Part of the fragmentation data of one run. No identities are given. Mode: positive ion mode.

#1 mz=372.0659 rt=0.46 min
ms2 <- data.frame(peak_mz = c(372.0705, 282.0705, 221.0047, 211.0534, 210.0495, 197.0358, 196.0345, 192.0270, 191.0415, 135.0027, 104.9911),
  rel = c(14, 5, 14, 4, 73, 7, 100, 6, 4, 9, 8))

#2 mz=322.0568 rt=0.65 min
ms2 <- data.frame(peak_mz = c(226.0296, 178.0044, 164.0376, 162.0209, 153.9990, 151.9826, 149.0204, 138.0347, 136.9505, 123.1156, 122.0265, 120.9941, 120.0131, 116.0165, 112.0372),
  rel = c(4, 21, 34, 100, 5, 12, 8, 9, 4, 5, 38, 24, 13, 43, 4))

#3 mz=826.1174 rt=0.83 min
ms2 <- data.frame(peak_mz = c(623.0293, 622.0292, 205.0985, 189.0732, 188.0706, 146.0605),
  rel = c(15, 100, 13, 6, 44, 4))

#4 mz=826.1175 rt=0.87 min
ms2 <- data.frame(peak_mz = c(623.0326, 622.0287, 205.0971, 189.0734, 188.0702),
  rel = c(13, 100, 10, 5, 44))

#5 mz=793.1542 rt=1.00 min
ms2 <- data.frame(peak_mz = c(173.1363, 172.1339, 154.1231, 137.0954),
  rel = c(11, 100, 30, 4))

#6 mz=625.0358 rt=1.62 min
ms2 <- data.frame(peak_mz = c(623.0319, 622.0287, 558.0165, 541.0067, 540.0066, 477.9908, 393.9702),
  rel = c(36, 100, 5, 4, 16, 7, 5))

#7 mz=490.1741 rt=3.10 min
ms2 <- data.frame(peak_mz = c(314.1426, 226.0964, 225.0949, 193.1215, 185.0459, 184.0494, 183.0481, 140.9997),
  rel = c(7, 8, 76, 11, 4, 8, 100, 8))

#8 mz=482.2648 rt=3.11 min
ms2 <- data.frame(peak_mz = c(482.2639, 299.0611, 226.1168, 215.9890, 215.0644, 204.0536, 191.0212, 182.0453, 165.1095, 110.0978),
  rel = c(100, 13, 13, 12, 11, 12, 11, 12, 13, 11))

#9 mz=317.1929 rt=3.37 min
ms2 <- data.frame(peak_mz = c(317.1949, 315.1566, 293.1501, 277.0948, 262.1472, 252.0825, 251.9920, 251.0820, 249.1181, 247.0899, 233.0714, 225.0645, 207.0544, 189.0414, 181.0367, 166.1252, 163.0236, 145.0184, 126.0122, 123.1187, 105.0287, 100.9935),
  rel = c(100, 7, 7, 32, 5, 4, 5, 37, 6, 4, 32, 8, 50, 18, 18, 7, 24, 8, 4, 4, 6, 5))

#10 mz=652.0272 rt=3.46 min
ms2 <- data.frame(peak_mz = c(636.3840, 635.3827, 622.0287, 568.3385, 493.2021, 465.2115, 415.2561, 309.1917, 283.1790, 265.1678, 244.1662, 227.1016, 221.1375, 178.1132, 177.1125, 175.0964, 143.1201, 133.0864, 131.0706, 89.0603),
  rel = c(10, 18, 4, 5, 5, 4, 5, 6, 5, 10, 11, 7, 15, 6, 52, 7, 10, 100, 7, 13))

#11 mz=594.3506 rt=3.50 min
ms2 <- data.frame(peak_mz = c(492.2245, 415.2096, 381.2256, 372.1622, 310.1386, 264.1450, 263.1378, 235.1035, 233.1167, 213.0928, 191.0763, 189.0964, 185.0927, 165.0576, 155.0813, 148.0522, 147.0473, 145.0668, 143.1199, 136.0785, 127.0846, 110.0693),
  rel = c(8, 8, 7, 9, 11, 10, 55, 10, 7, 22, 25, 17, 10, 10, 33, 9, 100, 23, 12, 12, 11, 27))

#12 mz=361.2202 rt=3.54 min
ms2 <- data.frame(peak_mz = c(361.2194, 359.6845, 359.1810, 321.1263, 303.1043, 278.0984, 277.0954, 252.0875, 251.0781, 233.0707, 225.0656, 221.1306, 218.0968, 207.0554, 196.0807, 190.0476, 189.0470, 183.0762, 181.0416, 163.0265, 145.0184, 133.0886),
  rel = c(100, 4, 16, 7, 4, 3, 32, 3, 21, 25, 4, 3, 6, 19, 4, 2, 5, 4, 7, 6, 3, 10))

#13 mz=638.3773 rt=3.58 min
ms2 <- data.frame(peak_mz = c(602.0214, 585.3326, 235.1011, 192.0826, 191.0726, 189.0966, 188.1215, 165.0638, 148.0461, 147.0482, 146.0694, 145.0685, 133.0924, 121.0276, 89.0594, 77.0067),
  rel = c(6, 5, 7, 5, 24, 21, 5, 7, 7, 100, 5, 29, 5, 5, 6, 5))

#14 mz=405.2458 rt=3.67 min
ms2 <- data.frame(peak_mz = c(405.2453, 403.7105, 403.2069, 375.2152, 321.1214, 303.1169, 277.0974, 252.0864, 251.0793, 247.0838, 233.0731, 225.0645, 218.1003, 207.0601, 189.0455, 181.0397, 177.1123, 174.0770, 163.0283, 151.0309, 133.0846, 103.0723),
  rel = c(100, 3, 13, 2, 6, 3, 15, 3, 15, 4, 5, 2, 7, 4, 5, 3, 5, 5, 5, 3, 4, 3))

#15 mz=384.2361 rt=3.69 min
ms2 <- data.frame(peak_mz = c(336.1707, 331.2256, 269.0737, 247.1231, 222.1127, 221.1074, 198.0376),
  rel = c(12, 5, 5, 15, 9, 100, 4))

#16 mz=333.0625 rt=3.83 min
ms2 <- data.frame(peak_mz = c(333.0626, 331.2129, 284.1119, 283.1067, 255.1122, 242.1007, 241.0966, 240.0864, 239.0793, 229.0994, 227.1203, 227.0785, 226.0739, 225.0664, 213.1013, 212.0922, 211.0833, 210.0872, 199.0910, 198.0770, 195.0942, 93.0741),
  rel = c(7, 7, 6, 22, 28, 17, 100, 32, 7, 19, 10, 12, 44, 8, 36, 12, 5, 6, 7, 12, 6, 5))

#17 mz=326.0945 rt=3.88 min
ms2 <- data.frame(peak_mz = c(326.0906, 299.1064, 298.0996, 284.0572, 283.0547, 278.1245, 250.1326, 236.0940, 235.0860, 228.0497, 222.1097, 221.1066, 219.0927, 208.0935, 207.0924, 199.0423, 198.0368, 196.0685, 195.0931, 169.1055),
  rel = c(6, 4, 4, 7, 27, 6, 11, 10, 45, 4, 5, 24, 9, 12, 100, 4, 11, 8, 22, 4))

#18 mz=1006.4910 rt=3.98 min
ms2 <- data.frame(peak_mz = c(1006.4931, 809.3838, 808.8636, 792.3431, 732.8395, 634.2979, 563.2880, 465.2113, 464.2119, 446.2133, 418.2077, 409.2049, 400.1977, 396.2261, 395.2296, 381.2158, 367.2334, 264.1434, 263.1395, 155.0818, 143.1172, 110.0718),
  rel = c(60, 14, 19, 19, 14, 16, 30, 15, 45, 17, 23, 18, 42, 19, 43, 21, 63, 28, 100, 35, 21, 32))

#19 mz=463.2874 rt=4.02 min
ms2 <- data.frame(peak_mz = c(463.2884, 461.2678, 461.2381, 331.2192, 289.1587, 288.1624, 204.0727, 204.0432, 203.0710, 137.0575),
  rel = c(100, 3, 2, 2, 5, 16, 3, 2, 17, 2))

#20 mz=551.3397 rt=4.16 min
ms2 <- data.frame(peak_mz = c(551.3416, 549.3146, 494.0074, 446.2012, 324.0623, 245.0523, 244.0684, 238.9799, 237.0203, 234.0569, 225.0392, 223.0627, 211.0261, 167.0294, 156.0201, 153.0322, 152.0123, 129.0990, 125.0036, 107.0638, 85.0319),
  rel = c(100, 4, 2, 3, 5, 3, 3, 2, 2, 2, 5, 2, 3, 11, 4, 3, 2, 2, 3, 3, 2))

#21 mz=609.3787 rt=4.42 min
ms2 <- data.frame(peak_mz = c(609.3802, 339.2258, 180.1007, 110.0717, 84.0775),
  rel = c(100, 2, 12, 4, 2))

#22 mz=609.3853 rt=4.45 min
ms2 <- data.frame(peak_mz = c(609.3849, 607.3783, 554.2510, 484.2555, 464.2430, 359.1820, 358.1862, 357.1844, 355.1607, 304.1762, 303.1675, 299.1472, 184.0727, 181.1047, 180.1029, 147.0477),
  rel = c(100, 7, 6, 4, 5, 7, 10, 6, 4, 9, 16, 4, 6, 6, 48, 5))

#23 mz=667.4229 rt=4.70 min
ms2 <- data.frame(peak_mz = c(667.4235, 622.0239, 443.1438, 373.6626, 315.1343, 299.0786, 291.0990, 269.1278, 237.1073, 229.0938, 226.1120, 213.1089, 207.1207, 188.0726),
  rel = c(100, 25, 4, 3, 7, 4, 4, 3, 3, 5, 4, 4, 4, 4))

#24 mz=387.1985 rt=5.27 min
ms2 <- data.frame(peak_mz = c(241.0729, 239.0559, 223.0602, 221.0444, 197.0818, 195.0646, 193.0510, 177.0557, 175.0387, 169.0858, 169.0502, 167.0708, 165.0542, 151.0746, 150.0627, 149.0604, 147.0455, 141.0543, 125.0234, 123.0806, 121.0659, 119.0484),
  rel = c(9, 15, 40, 51, 8, 100, 59, 10, 8, 15, 24, 55, 16, 23, 10, 66, 18, 20, 23, 17, 23, 7))

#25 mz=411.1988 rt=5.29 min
ms2 <- data.frame(peak_mz = c(411.1983, 409.1802, 393.2776, 355.1395, 331.2144, 285.9798, 207.0957, 197.0755),
  rel = c(100, 16, 6, 6, 15, 5, 5, 5))

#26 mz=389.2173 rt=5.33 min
ms2 <- data.frame(peak_mz = c(387.2796, 387.2355, 257.1600, 241.0680, 223.0593, 219.1709, 213.0763, 196.0706, 195.0654, 169.0858, 169.0504, 167.0700, 151.0745, 149.0590, 149.0266, 141.0526, 133.0626, 130.9978, 123.0830, 121.0608, 107.0467, 93.0712),
  rel = c(7, 6, 6, 16, 49, 16, 15, 10, 100, 7, 16, 54, 17, 32, 8, 17, 6, 7, 11, 11, 9, 12))

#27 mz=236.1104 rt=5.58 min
ms2 <- data.frame(peak_mz = c(236.1094, 221.0862, 220.0817, 207.0659, 206.0635, 204.0902, 204.0498, 195.0700, 194.0949, 194.0619, 193.0555, 192.0455, 180.0071, 179.0350, 178.0336, 167.0182, 152.0150, 148.0160, 134.0993),
  rel = c(100, 8, 12, 6, 40, 2, 2, 2, 5, 19, 45, 12, 4, 5, 7, 2, 5, 2, 2))

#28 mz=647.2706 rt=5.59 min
ms2 <- data.frame(peak_mz = c(647.2718, 443.1772, 441.1693, 414.1755, 411.1517, 331.1260, 329.1498, 328.1432, 327.1333, 326.1241, 301.1191, 300.1408, 299.1381, 287.1324, 286.1330, 285.1250, 271.1417, 255.1136, 229.0977, 207.1121, 205.1007, 190.0865),
  rel = c(14, 10, 12, 4, 5, 7, 6, 5, 11, 5, 16, 21, 100, 5, 8, 6, 4, 10, 5, 5, 8, 14))

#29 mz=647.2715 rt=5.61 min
ms2 <- data.frame(peak_mz = c(647.2774, 443.1804, 441.1643, 413.1713, 365.1458, 331.1286, 327.1361, 326.1208, 309.1339, 302.1241, 301.1170, 300.1472, 299.1394, 286.1350, 285.1287, 271.1117, 229.1021, 205.0987, 190.0840, 163.0915),
  rel = c(22, 13, 18, 5, 4, 4, 11, 5, 4, 5, 13, 19, 100, 8, 4, 8, 6, 7, 11, 5))

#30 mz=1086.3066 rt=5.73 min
ms2 <- data.frame(peak_mz = c(816.3867, 556.2653, 440.2158, 437.1886, 416.2145, 398.1726, 379.1603, 359.1638, 289.1603, 288.1555, 270.1396, 248.1216, 234.1262, 229.1261, 223.1090, 219.1494, 216.0980, 169.0987, 136.0749, 129.1015, 120.0806, 102.0565),
  rel = c(11, 12, 32, 28, 16, 13, 15, 12, 16, 100, 22, 12, 16, 10, 12, 12, 14, 34, 54, 17, 45, 14))

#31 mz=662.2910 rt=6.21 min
ms2 <- data.frame(peak_mz = c(662.2970, 529.2513, 457.1968, 455.1786, 427.1780, 342.1554, 341.1449, 331.1225, 316.1327, 315.1613, 314.1596, 313.1568, 300.1461, 287.1457, 285.1588, 268.1317, 255.1104, 205.0974, 190.0874, 184.0750, 162.0952, 133.0861),
  rel = c(16, 6, 15, 15, 9, 11, 11, 6, 7, 6, 24, 100, 12, 7, 5, 6, 11, 14, 16, 62, 10, 7))

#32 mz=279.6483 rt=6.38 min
ms2 <- data.frame(peak_mz = c(254.9917, 250.0879, 228.9787, 216.9804, 210.9711, 198.9692, 190.9637, 184.0742, 172.9533, 167.0237, 163.0151, 162.9474, 154.9404, 149.0137, 136.9319, 131.0026, 124.9995, 118.9193, 112.9909, 105.1109, 104.1094, 86.0951),
  rel = c(6, 12, 22, 65, 9, 25, 58, 100, 23, 7, 9, 17, 10, 19, 17, 7, 24, 7, 6, 6, 37, 8))

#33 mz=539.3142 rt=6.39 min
ms2 <- data.frame(peak_mz = c(483.2479, 337.2750, 337.2058, 184.0736, 146.9825, 104.1079),
  rel = c(100, 18, 5, 37, 22, 29))

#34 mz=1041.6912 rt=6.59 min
ms2 <- data.frame(peak_mz = c(1041.6914, 548.3643, 547.3613, 546.3577, 528.3492, 498.3475, 497.3453, 496.3419, 478.3306, 184.0743, 104.1080),
  rel = c(17, 5, 28, 93, 5, 4, 25, 100, 6, 50, 23))

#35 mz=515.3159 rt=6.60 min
ms2 <- data.frame(peak_mz = c(479.3318, 478.3316, 460.2523, 459.2506, 313.2740, 240.1001, 216.9794, 184.0737, 146.9825, 104.1081),
  rel = c(6, 16, 4, 100, 36, 5, 10, 11, 22, 61))

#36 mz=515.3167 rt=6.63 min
ms2 <- data.frame(peak_mz = c(478.3296, 460.2522, 459.2499, 415.2159, 313.2729, 216.9800, 184.0747, 146.9827, 104.1083),
  rel = c(8, 8, 100, 4, 22, 5, 18, 19, 50))

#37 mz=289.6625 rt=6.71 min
ms2 <- data.frame(peak_mz = c(274.0151, 273.0079, 270.9683, 257.0066, 256.0047, 252.9581, 240.0979, 237.9957, 232.9520, 231.9361, 216.9785, 214.9431, 206.9326, 198.9681, 196.9327, 188.9273, 184.0756, 181.0253, 178.9197, 172.9509, 125.0018, 104.1090),
  rel = c(39, 8, 22, 11, 100, 21, 32, 31, 18, 9, 17, 77, 16, 11, 15, 21, 66, 12, 15, 10, 24, 11))

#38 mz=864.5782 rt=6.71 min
ms2 <- data.frame(peak_mz = c(545.3449, 544.3397, 544.2625, 487.2655, 486.2686, 485.2667, 339.2882, 184.0742, 105.1119, 104.1079),
  rel = c(27, 100, 4, 5, 26, 99, 5, 8, 4, 34))

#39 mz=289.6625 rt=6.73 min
ms2 <- data.frame(peak_mz = c(274.0155, 270.9660, 258.0048, 256.0069, 252.9592, 240.9606, 240.1011, 237.9923, 232.9531, 231.9332, 229.9912, 226.9431, 215.9460, 214.9433, 206.9324, 196.9295, 188.9277, 184.0756, 181.0301, 131.0009, 125.0013, 104.1071),
  rel = c(22, 12, 7, 80, 12, 15, 15, 21, 26, 12, 9, 7, 10, 100, 7, 17, 18, 39, 7, 8, 20, 11))

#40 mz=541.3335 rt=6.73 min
ms2 <- data.frame(peak_mz = c(504.3484, 504.2825, 486.2701, 485.2665, 475.2182, 339.2921, 339.2248, 240.0994, 216.9804, 184.0750, 146.9830, 104.1082, 86.0978),
  rel = c(15, 4, 7, 100, 9, 27, 6, 5, 7, 21, 17, 57, 4))

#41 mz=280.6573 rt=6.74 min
ms2 <- data.frame(peak_mz = c(246.9898, 228.9810, 216.9802, 210.9697, 198.9697, 192.9577, 190.9650, 185.0747, 184.0750, 180.9580, 172.9551, 167.0242, 163.0182, 162.9485, 154.9429, 149.0136, 136.9325, 131.0007, 125.0009, 112.9929, 104.1084, 86.0993),
  rel = c(6, 16, 62, 9, 16, 11, 59, 11, 100, 6, 18, 7, 9, 13, 10, 24, 15, 13, 17, 16, 46, 6))

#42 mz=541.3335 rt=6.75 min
ms2 <- data.frame(peak_mz = c(504.3481, 486.2704, 485.2670, 475.2179, 339.2914, 339.2246, 216.9816, 184.0754, 146.9827, 104.1083, 86.0987),
  rel = c(12, 7, 100, 8, 25, 4, 6, 25, 15, 50, 4))

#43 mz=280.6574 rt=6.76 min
ms2 <- data.frame(peak_mz = c(246.9920, 228.9807, 216.9812, 210.9672, 198.9680, 190.9646, 185.0783, 184.0738, 180.9567, 172.9550, 167.0226, 162.9471, 154.9435, 150.0242, 149.0229, 136.9320, 131.0020, 125.0004, 118.9238, 112.9911, 104.1093, 86.0984),
  rel = c(11, 26, 89, 10, 26, 60, 11, 100, 20, 33, 10, 12, 12, 11, 52, 19, 21, 28, 11, 17, 53, 13))

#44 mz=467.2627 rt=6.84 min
ms2 <- data.frame(peak_mz = c(467.2627, 465.2425, 412.2003, 411.1944, 393.1948, 293.3022, 292.2986, 224.0637, 199.1409, 197.0652, 185.0805, 184.0733, 104.1068, 91.0557, 86.0954),
  rel = c(100, 12, 2, 4, 4, 2, 5, 2, 2, 2, 2, 4, 2, 2, 2))

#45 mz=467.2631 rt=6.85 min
ms2 <- data.frame(peak_mz = c(467.2643, 465.2466, 411.1982, 409.1747, 393.1931, 367.1816, 353.1992, 347.1887, 335.2006, 313.2046, 309.0173, 293.2995, 292.2979, 204.1787, 184.0734, 170.0974, 124.9989, 107.0893),
  rel = c(100, 35, 4, 5, 5, 3, 4, 5, 3, 3, 3, 7, 16, 3, 8, 3, 4, 3))

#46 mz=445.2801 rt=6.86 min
ms2 <- data.frame(peak_mz = c(337.2103, 241.0726, 239.0589, 224.0634, 223.0579, 222.0482, 221.0461, 213.0733, 197.0773, 196.0679, 195.0677, 193.0491, 179.0340, 177.0574, 169.0832, 169.0514, 167.0713, 151.0739, 151.0380, 149.0598, 125.0235, 121.0655),
  rel = c(24, 20, 21, 17, 42, 21, 100, 15, 17, 13, 72, 50, 69, 16, 23, 16, 88, 33, 19, 99, 18, 22))

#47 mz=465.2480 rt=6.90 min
ms2 <- data.frame(peak_mz = c(465.2480, 410.1866, 409.1841, 371.1891, 353.1262, 343.1884, 310.3050, 293.2943, 292.3014, 258.0396, 241.0755, 207.0505, 199.0905, 185.0820, 184.0736, 152.0797, 151.0757, 129.0204, 109.1023),
  rel = c(100, 6, 14, 4, 4, 4, 4, 4, 9, 4, 4, 4, 4, 7, 14, 5, 4, 4, 4))

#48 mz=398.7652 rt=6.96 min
ms2 <- data.frame(peak_mz = c(355.2158, 339.2159, 338.2099, 337.2057, 331.2233, 319.1946, 313.2045, 224.1084, 184.0703, 181.0287, 163.0166, 125.0004, 98.9846),
  rel = c(7, 5, 22, 100, 17, 29, 8, 4, 13, 4, 13, 17, 4))

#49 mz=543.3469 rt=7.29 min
ms2 <- data.frame(peak_mz = c(488.2866, 487.2811, 341.3058, 299.0625, 184.0748, 146.9826, 104.1079),
  rel = c(7, 100, 28, 10, 28, 26, 45))

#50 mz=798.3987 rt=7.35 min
ms2 <- data.frame(peak_mz = c(478.3232, 301.0622, 300.0642, 299.0628, 281.0542, 185.0768, 184.0740, 177.1152, 133.0877),
  rel = c(4, 15, 25, 100, 9, 4, 86, 6, 8))

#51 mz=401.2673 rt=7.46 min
ms2 <- data.frame(peak_mz = c(399.3076, 395.9694, 355.2129, 341.1928, 338.2421, 338.2062, 337.2089, 331.2169, 320.1945, 319.1944, 312.2914, 311.2908, 223.0541, 216.9804, 184.0719, 181.0262, 163.0144, 151.0804, 149.0085, 128.9866, 125.0016, 86.0984),
  rel = c(6, 6, 27, 8, 7, 37, 100, 21, 7, 28, 7, 16, 6, 12, 18, 11, 18, 6, 6, 8, 6, 9))

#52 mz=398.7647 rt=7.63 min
ms2 <- data.frame(peak_mz = c(360.2211, 355.2144, 338.2054, 337.2065, 331.2163, 319.1924, 313.2025, 216.9755, 184.0740, 181.0278, 163.0186, 124.9982),
  rel = c(5, 8, 18, 100, 11, 25, 4, 4, 18, 7, 13, 7))

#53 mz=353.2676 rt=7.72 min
ms2 <- data.frame(peak_mz = c(265.2733, 264.2710, 203.0238, 199.0283, 195.0713, 191.0043, 189.0065, 187.0077, 185.0739, 185.0130, 184.0753, 176.9882, 174.9911, 171.0326, 155.0172, 153.0217, 149.0122, 145.0156, 144.9955, 131.0015, 125.0011, 86.0983),
  rel = c(16, 65, 11, 9, 9, 8, 40, 11, 11, 13, 100, 11, 35, 9, 11, 13, 14, 9, 11, 20, 22, 8))

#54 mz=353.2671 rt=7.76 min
ms2 <- data.frame(peak_mz = c(353.2676, 332.2255, 331.2173, 314.1901, 313.2049, 265.2690, 264.2676, 185.0757, 184.0753, 182.0471, 167.0240, 149.0155, 125.0005, 98.9855, 86.1005),
  rel = c(28, 11, 18, 7, 6, 9, 51, 8, 100, 4, 6, 7, 20, 7, 10))

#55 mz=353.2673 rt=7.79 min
ms2 <- data.frame(peak_mz = c(353.2665, 332.2267, 331.2171, 314.2098, 313.2051, 296.2031, 265.2722, 264.2732, 223.0513, 185.0800, 184.0741, 167.0254, 149.0122, 135.1208, 125.0014, 86.0990),
  rel = c(23, 9, 14, 7, 18, 7, 7, 45, 7, 4, 100, 4, 5, 4, 6, 6))

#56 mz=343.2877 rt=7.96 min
ms2 <- data.frame(peak_mz = c(265.2771, 264.2703, 185.0831, 184.0735, 125.0008, 86.0855, 82.0684),
  rel = c(6, 56, 5, 100, 14, 4, 5))

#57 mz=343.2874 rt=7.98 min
ms2 <- data.frame(peak_mz = c(265.2715, 264.2691, 185.0775, 184.0736, 125.0011, 86.0974),
  rel = c(10, 43, 6, 100, 14, 7))

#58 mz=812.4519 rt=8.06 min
ms2 <- data.frame(peak_mz = c(225.0436, 191.0741, 185.0770, 184.0745, 147.0482),
  rel = c(4, 9, 12, 100, 15))

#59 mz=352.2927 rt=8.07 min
ms2 <- data.frame(peak_mz = c(265.2722, 264.2692, 185.0763, 184.0736, 125.0003, 86.0970),
  rel = c(9, 49, 5, 100, 20, 5))

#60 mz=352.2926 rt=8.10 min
ms2 <- data.frame(peak_mz = c(265.2736, 264.2694, 185.0786, 184.0745, 125.0003),
  rel = c(11, 58, 5, 100, 14))

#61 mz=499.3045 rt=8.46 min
ms2 <- data.frame(peak_mz = c(499.3053, 497.2862, 474.9939, 443.2384, 442.8103, 249.9733, 233.1478, 197.9604, 195.0689, 193.0512, 188.9455, 185.0798, 184.0749, 182.9751, 161.1325, 141.0662, 140.0699, 135.1140, 104.1101),
  rel = c(100, 13, 2, 2, 2, 2, 2, 5, 2, 2, 2, 3, 20, 2, 2, 3, 21, 2, 2))

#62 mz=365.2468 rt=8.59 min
ms2 <- data.frame(peak_mz = c(330.0175, 266.2747, 264.2689, 262.2547, 184.0754, 149.0235, 125.0037),
  rel = c(4, 4, 15, 15, 100, 6, 14))

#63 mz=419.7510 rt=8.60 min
ms2 <- data.frame(peak_mz = c(359.1679, 283.2663, 205.0540, 205.0211, 201.0143, 189.0095, 186.9925, 184.0742, 181.0272, 179.0146, 177.0230, 176.9790, 174.9914, 166.9984, 163.0168, 157.0117, 155.0002, 143.0012, 142.9825, 140.9848, 124.9991, 86.0982),
  rel = c(9, 9, 9, 8, 13, 14, 10, 100, 21, 12, 13, 9, 11, 17, 69, 11, 13, 8, 10, 10, 11, 15))

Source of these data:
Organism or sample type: Homo sapiens
Instrument: maXis
Material: plasma
Dataset: S aureus infection biomarkers
